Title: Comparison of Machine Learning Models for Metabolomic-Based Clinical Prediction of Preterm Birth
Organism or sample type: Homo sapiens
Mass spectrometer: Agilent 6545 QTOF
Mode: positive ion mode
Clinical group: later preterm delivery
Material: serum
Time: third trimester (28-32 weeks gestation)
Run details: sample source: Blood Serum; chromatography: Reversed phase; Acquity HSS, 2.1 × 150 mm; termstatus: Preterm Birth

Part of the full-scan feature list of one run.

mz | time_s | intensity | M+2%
355.135 | 336 | 1.1e3 | -
101.059 | 336 | 6.7e2 | -
213.073 | 336 | 5.2e2 | -
197.115 | 336 | 9.5e2 | -
267.120 | 337 | 1.9e3 | -
563.197 | 337 | 1.1e3 | -
231.170 | 337 | 5.6e2 | -
205.083 | 337 | 2.7e3 | -
287.174 | 337 | 8.5e2 | -
331.151 | 337 | 6.7e2 | -
388.231 | 338 | 5.5e2 | -
285.166 | 338 | 2.4e3 | -
271.114 | 338 | 1.6e3 | -
99.080 | 338 | 8.5e2 | -
307.150 | 338 | 2.0e3 | -
275.079 | 338 | 2.0e3 | -
295.114 | 338 | 7.6e2 | -
191.128 | 338 | 7.4e2 | -
611.358 | 338 | 7.1e2 | -
319.150 | 338 | 5.5e2 | -
188.000 | 338 | 4.8e2 | -
213.110 | 339 | 2.0e3 | -
131.001 | 339 | 2.0e3 | -
217.081 | 339 | 1.8e3 | -
210.102 | 339 | 1.2e3 | -
109.101 | 339 | 1.1e3 | -
292.069 | 339 | 8.8e2 | -
172.027 | 339 | 7.1e2 | -
238.142 | 339 | 6.3e2 | -
155.106 | 339 | 5.1e2 | -
135.554 | 339 | 1.8e3 | -
209.078 | 339 | 6.1e2 | -
208.130 | 339 | 1.5e3 | -
265.140 | 339 | 1.5e3 | -
126.549 | 340 | 8.2e2 | -
303.119 | 340 | 7.9e2 | -
184.073 | 340 | 4.8e2 | -
167.118 | 340 | 1.4e3 | -
275.101 | 340 | 1.7e3 | -
419.224 | 340 | 9.1e2 | -
186.221 | 340 | 8.4e2 | -
127.112 | 340 | 5.4e2 | -
234.112 | 341 | 1.7e3 | -
235.130 | 341 | 1.0e3 | -
122.096 | 341 | 7.1e2 | -
244.262 | 341 | 8.7e2 | -
191.031 | 341 | 7.0e2 | -
273.119 | 341 | 6.1e2 | -
177.088 | 341 | 8.7e2 | -
198.148 | 342 | 1.7e3 | -
339.186 | 342 | 4.8e2 | -
207.158 | 343 | 1.6e3 | -
199.094 | 343 | 5.1e2 | -
267.155 | 344 | 8.1e2 | -
181.121 | 344 | 5.0e2 | -
287.145 | 344 | 1.6e3 | -
232.093 | 344 | 1.2e3 | -
176.070 | 344 | 1.0e3 | -
489.160 | 344 | 9.4e2 | -
209.153 | 345 | 1.6e3 | -
280.164 | 345 | 9.4e2 | -
192.066 | 345 | 6.6e2 | -
130.065 | 345 | 5.7e2 | -
491.157 | 345 | 7.2e2 | -
245.174 | 346 | 8.1e2 | -
224.126 | 346 | 8.0e2 | -
355.125 | 346 | 2.4e3 | -
155.046 | 346 | 8.7e2 | -
463.249 | 346 | 8.2e2 | -
299.144 | 347 | 8.4e2 | -
301.117 | 347 | 7.4e2 | -
387.130 | 347 | 5.9e2 | -
310.200 | 347 | 5.8e2 | -
91.504 | 347 | 5.3e2 | -
98.984 | 347 | 3.1e3 | -
311.109 | 347 | 6.5e2 | -
369.150 | 348 | 6.8e2 | -
233.114 | 348 | 5.6e2 | -
246.094 | 348 | 6.5e2 | -
537.322 | 348 | 3.0e3 | -
343.135 | 348 | 2.2e3 | -
257.098 | 348 | 1.2e3 | -
301.161 | 348 | 1.2e3 | -
238.141 | 349 | 3.3e3 | -
309.129 | 349 | 1.2e3 | -
164.071 | 349 | 1.1e3 | -
242.247 | 349 | 7.4e2 | -
216.159 | 349 | 6.4e2 | -
200.127 | 349 | 1.2e3 | -
228.120 | 350 | 3.0e3 | -
300.216 | 350 | 6.3e2 | -
269.099 | 350 | 5.9e2 | -
359.007 | 350 | 9.2e2 | -
240.092 | 350 | 7.4e2 | -
206.114 | 350 | 7.3e2 | -
112.990 | 350 | 6.6e2 | -
403.228 | 350 | 5.0e2 | -
188.000 | 351 | 1.6e3 | -
360.056 | 351 | 5.0e2 | -
172.027 | 351 | 2.8e3 | -
235.093 | 351 | 1.9e3 | -
251.088 | 351 | 1.9e3 | -
434.158 | 351 | 1.7e3 | -
191.128 | 351 | 1.7e3 | -
281.097 | 351 | 1.6e3 | -
161.064 | 351 | 1.3e3 | -
225.109 | 351 | 1.3e3 | -
212.097 | 351 | 9.8e2 | -
202.112 | 351 | 9.5e2 | -
405.204 | 351 | 8.8e2 | -
155.038 | 351 | 7.8e2 | -
229.075 | 351 | 7.6e2 | -
343.066 | 351 | 7.0e2 | -
377.046 | 351 | 6.9e2 | -
297.170 | 351 | 6.4e2 | -
203.104 | 351 | 5.9e2 | -
321.122 | 351 | 5.7e2 | -
425.211 | 351 | 5.7e2 | -
291.050 | 351 | 5.5e2 | -
99.080 | 351 | 3.5e3 | -
482.189 | 351 | 3.2e3 | -
237.109 | 351 | 2.1e3 | -
247.086 | 351 | 1.6e3 | -
71.086 | 351 | 1.3e3 | -
136.056 | 351 | 1.2e3 | -
218.087 | 351 | 9.6e2 | -
290.044 | 351 | 8.7e2 | -
273.109 | 351 | 8.5e2 | -
273.069 | 351 | 5.3e2 | -
327.141 | 351 | 5.0e2 | -
337.092 | 351 | 4.7e2 | -
295.114 | 352 | 2.5e3 | -
241.140 | 352 | 6.4e2 | -
507.275 | 352 | 5.9e2 | -
156.068 | 352 | 1.1e3 | -
351.134 | 352 | 5.1e2 | -
375.233 | 352 | 2.1e3 | -
203.065 | 353 | 1.4e3 | -
141.091 | 353 | 5.5e2 | -
241.104 | 353 | 2.3e3 | -
329.191 | 353 | 1.0e3 | -
194.088 | 353 | 8.1e2 | -
244.262 | 353 | 7.2e2 | -
86.517 | 353 | 5.7e2 | -
119.541 | 353 | 4.9e2 | -
581.348 | 353 | 1.9e3 | -
259.151 | 354 | 1.2e3 | -
265.103 | 354 | 6.6e2 | -
211.094 | 354 | 1.5e3 | -
105.051 | 354 | 1.2e3 | -
214.075 | 354 | 6.6e2 | -
179.598 | 354 | 6.3e2 | -
305.134 | 354 | 6.0e2 | -
242.246 | 355 | 6.5e2 | -
285.129 | 355 | 5.7e2 | -
84.538 | 355 | 5.2e2 | -
129.090 | 355 | 6.3e2 | -
363.271 | 355 | 5.2e2 | -
224.161 | 355 | 5.6e2 | -
229.141 | 356 | 2.7e3 | -
355.125 | 356 | 2.0e3 | -
301.117 | 356 | 7.2e2 | -
240.128 | 356 | 7.1e2 | -
625.375 | 356 | 1.2e3 | -
273.166 | 357 | 3.2e3 | -
551.302 | 357 | 5.4e2 | -
285.166 | 357 | 2.6e3 | -
343.171 | 357 | 6.9e2 | -
279.156 | 357 | 1.8e3 | -
419.260 | 358 | 3.5e3 | -
149.059 | 358 | 1.2e3 | -
235.089 | 358 | 6.7e2 | -
152.017 | 358 | 7.1e2 | -
353.155 | 358 | 6.2e2 | -
327.176 | 359 | 6.7e2 | -
139.111 | 359 | 8.2e2 | -
243.156 | 360 | 2.6e3 | -
195.099 | 360 | 2.2e3 | -
144.138 | 360 | 1.1e3 | -
326.192 | 360 | 1.1e3 | -
177.007 | 360 | 4.9e2 | -
346.195 | 360 | 7.0e2 | -
337.124 | 361 | 3.1e3 | -
209.077 | 361 | 7.9e2 | -
262.140 | 361 | 6.6e2 | -
217.081 | 361 | 5.8e2 | -
669.401 | 361 | 6.8e2 | -
193.083 | 361 | 4.8e2 | -
125.541 | 361 | 5.4e2 | -
318.129 | 361 | 5.2e2 | -
283.114 | 362 | 2.3e3 | -
295.150 | 362 | 1.4e3 | -
265.188 | 362 | 4.9e2 | -
149.023 | 363 | 2.1e3 | -
217.047 | 363 | 7.5e2 | -
389.213 | 363 | 5.6e2 | -
271.151 | 363 | 2.6e3 | -
239.028 | 363 | 7.4e2 | -
257.135 | 363 | 5.4e2 | -
244.262 | 363 | 9.0e2 | -
242.247 | 363 | 5.7e2 | -
341.155 | 364 | 3.1e3 | -
231.098 | 364 | 4.7e2 | -
368.208 | 364 | 7.3e2 | -
181.122 | 364 | 6.9e2 | -
281.172 | 364 | 6.3e2 | -
261.108 | 365 | 1.2e3 | -
177.148 | 365 | 4.9e2 | -
313.161 | 365 | 6.4e2 | -
111.080 | 366 | 1.4e3 | -
247.153 | 366 | 7.8e2 | -
167.106 | 366 | 6.3e2 | -
235.130 | 366 | 1.9e3 | -
291.118 | 366 | 1.2e3 | -
163.567 | 366 | 9.8e2 | -
508.315 | 366 | 8.3e2 | -
327.140 | 366 | 7.4e2 | -
143.054 | 366 | 6.0e2 | -
387.197 | 366 | 5.5e2 | -
287.147 | 366 | 8.2e2 | -
317.192 | 366 | 6.4e2 | -
257.117 | 366 | 5.2e2 | -
251.124 | 367 | 1.8e3 | -
390.221 | 367 | 6.1e2 | -
193.062 | 367 | 4.8e2 | -
285.100 | 367 | 4.7e2 | -
236.127 | 367 | 6.9e2 | -
239.161 | 367 | 5.4e2 | -
172.133 | 367 | 9.1e2 | -
239.088 | 368 | 3.0e3 | -
289.140 | 368 | 5.6e2 | -
319.114 | 368 | 5.4e2 | -
253.140 | 368 | 1.9e3 | -
255.120 | 368 | 1.5e3 | -
194.115 | 368 | 5.6e2 | -
192.100 | 368 | 5.1e2 | -
178.086 | 369 | 1.5e3 | -
231.060 | 369 | 8.0e2 | -
277.104 | 369 | 5.3e2 | -
141.554 | 369 | 2.0e3 | -
287.080 | 369 | 6.2e2 | -
185.117 | 370 | 1.7e3 | -
287.182 | 370 | 1.1e3 | -
164.107 | 370 | 7.1e2 | -
142.056 | 370 | 4.9e2 | -
339.176 | 371 | 6.3e2 | -
171.101 | 371 | 5.8e2 | -
412.234 | 371 | 5.3e2 | -
551.338 | 371 | 3.4e3 | -
293.135 | 371 | 2.2e3 | -
296.118 | 371 | 5.9e2 | -
477.265 | 371 | 5.4e2 | -
147.080 | 371 | 7.5e2 | -
125.095 | 372 | 8.2e2 | -
233.075 | 372 | 7.7e2 | -
232.989 | 372 | 6.9e2 | -
347.159 | 372 | 6.6e2 | -
211.094 | 372 | 1.4e3 | -
254.971 | 372 | 5.8e2 | -
134.546 | 373 | 4.8e2 | -
312.177 | 373 | 5.8e2 | -
277.140 | 373 | 1.5e3 | -
318.130 | 374 | 6.4e2 | -
361.218 | 374 | 5.0e2 | -
233.115 | 374 | 2.8e3 | -
241.117 | 374 | 4.9e2 | -
325.161 | 374 | 6.0e2 | -
302.231 | 375 | 1.0e3 | -
209.078 | 375 | 1.0e3 | -
236.128 | 375 | 9.1e2 | -
244.262 | 375 | 8.2e2 | -
241.140 | 375 | 7.6e2 | -
242.247 | 375 | 5.8e2 | -
595.364 | 376 | 2.6e3 | -
305.134 | 376 | 1.1e3 | -
237.109 | 377 | 3.1e3 | -
231.098 | 377 | 1.0e3 | -
521.291 | 377 | 6.2e2 | -
205.131 | 377 | 5.3e2 | -
341.192 | 377 | 5.6e2 | -
141.091 | 377 | 4.8e2 | -
180.048 | 377 | 9.6e2 | -
281.171 | 377 | 5.8e2 | -
205.083 | 378 | 2.9e3 | -
337.124 | 378 | 8.7e2 | -
639.390 | 379 | 1.8e3 | -
355.170 | 379 | 5.0e2 | -
105.033 | 379 | 7.2e2 | -
303.119 | 379 | 3.0e3 | -
249.109 | 379 | 1.6e3 | -
227.127 | 379 | 1.3e3 | -
289.101 | 379 | 9.6e2 | -
264.156 | 379 | 7.7e2 | -
255.120 | 380 | 2.6e3 | -
281.135 | 380 | 2.1e3 | -
242.175 | 380 | 1.4e3 | -
241.104 | 380 | 7.6e2 | -
285.166 | 380 | 6.8e2 | -
223.093 | 380 | 2.2e3 | -
323.145 | 380 | 7.4e2 | -
179.104 | 380 | 6.1e2 | -
127.112 | 380 | 5.7e2 | -
133.065 | 380 | 5.0e2 | -
303.083 | 381 | 2.3e3 | -
261.109 | 381 | 2.0e3 | -
247.093 | 381 | 1.2e3 | -
683.416 | 381 | 9.8e2 | -
326.981 | 381 | 6.7e2 | -
155.106 | 381 | 5.9e2 | -
126.549 | 381 | 5.0e2 | -
565.317 | 381 | 5.9e2 | -
253.104 | 381 | 5.3e2 | -
139.111 | 381 | 5.0e2 | -
353.202 | 382 | 9.4e2 | -
279.156 | 382 | 1.6e3 | -
340.208 | 382 | 4.9e2 | -
399.176 | 383 | 1.2e3 | -
209.115 | 383 | 2.8e3 | -
208.075 | 383 | 1.8e3 | -
299.145 | 383 | 6.5e2 | -
200.164 | 383 | 5.4e2 | -
230.174 | 384 | 9.8e2 | -
190.086 | 384 | 5.3e2 | -
158.003 | 384 | 4.8e2 | -
235.094 | 384 | 1.8e3 | -
212.164 | 384 | 9.8e2 | -
351.176 | 384 | 5.3e2 | -
727.442 | 385 | 4.9e2 | -
197.115 | 385 | 4.7e2 | -
375.216 | 385 | 1.1e3 | -
223.149 | 385 | 5.7e2 | -
609.343 | 385 | 5.4e2 | -
202.082 | 386 | 6.2e2 | -
196.064 | 386 | 5.0e2 | -
389.249 | 386 | 1.9e3 | -
285.130 | 386 | 1.8e3 | -
155.038 | 386 | 5.5e2 | -
252.122 | 387 | 1.4e3 | -
193.062 | 387 | 4.8e2 | -
397.731 | 387 | 4.8e2 | -
122.096 | 387 | 2.9e3 | -
342.106 | 387 | 7.8e2 | -
121.089 | 387 | 7.1e2 | -
329.156 | 387 | 6.9e2 | -
243.156 | 388 | 2.6e3 | -
191.104 | 388 | 3.3e3 | -
195.099 | 388 | 9.2e2 | -
309.130 | 388 | 8.5e2 | -
341.192 | 389 | 6.8e2 | -
433.275 | 389 | 1.2e3 | -
265.104 | 389 | 5.5e2 | -
397.229 | 389 | 1.1e3 | -
419.242 | 389 | 9.3e2 | -
246.242 | 390 | 2.0e3 | -
241.104 | 390 | 7.2e2 | -
367.134 | 390 | 2.1e3 | -
477.301 | 391 | 1.9e3 | -
216.195 | 391 | 1.2e3 | -
339.176 | 392 | 1.2e3 | -
302.031 | 392 | 7.8e2 | -
214.143 | 392 | 5.3e2 | -
159.116 | 392 | 4.9e2 | -
304.028 | 392 | 5.5e2 | -
244.262 | 392 | 5.5e2 | -
314.231 | 392 | 6.4e2 | -
356.205 | 392 | 6.2e2 | -
441.255 | 393 | 8.5e2 | -
267.155 | 393 | 7.4e2 | -
323.181 | 393 | 6.4e2 | -
478.305 | 393 | 4.7e2 | -
157.122 | 393 | 7.0e2 | -
219.174 | 393 | 5.4e2 | -
219.097 | 393 | 9.9e2 | -
521.327 | 394 | 2.3e3 | -
463.268 | 394 | 5.4e2 | -
279.203 | 394 | 5.6e2 | -
275.124 | 394 | 4.7e2 | -
139.111 | 394 | 4.7e2 | -
237.145 | 394 | 3.5e3 | -
280.187 | 394 | 1.7e3 | -
257.075 | 394 | 7.2e2 | -
167.106 | 394 | 5.1e2 | -
235.094 | 395 | 2.9e3 | -
178.099 | 395 | 1.4e3 | -
146.546 | 395 | 8.7e2 | -
522.331 | 395 | 6.5e2 | -
213.111 | 395 | 5.3e2 | -
227.104 | 396 | 3.5e3 | -
121.089 | 396 | 3.4e3 | -
216.099 | 396 | 1.7e3 | -
122.096 | 396 | 1.9e3 | -
253.140 | 396 | 1.7e3 | -
236.161 | 396 | 4.8e2 | -
565.354 | 397 | 2.6e3 | -
273.109 | 397 | 5.7e2 | -
370.258 | 397 | 5.3e2 | -
263.124 | 397 | 1.6e3 | -
285.165 | 397 | 1.0e3 | -
171.138 | 397 | 7.3e2 | -
243.158 | 397 | 9.2e2 | -
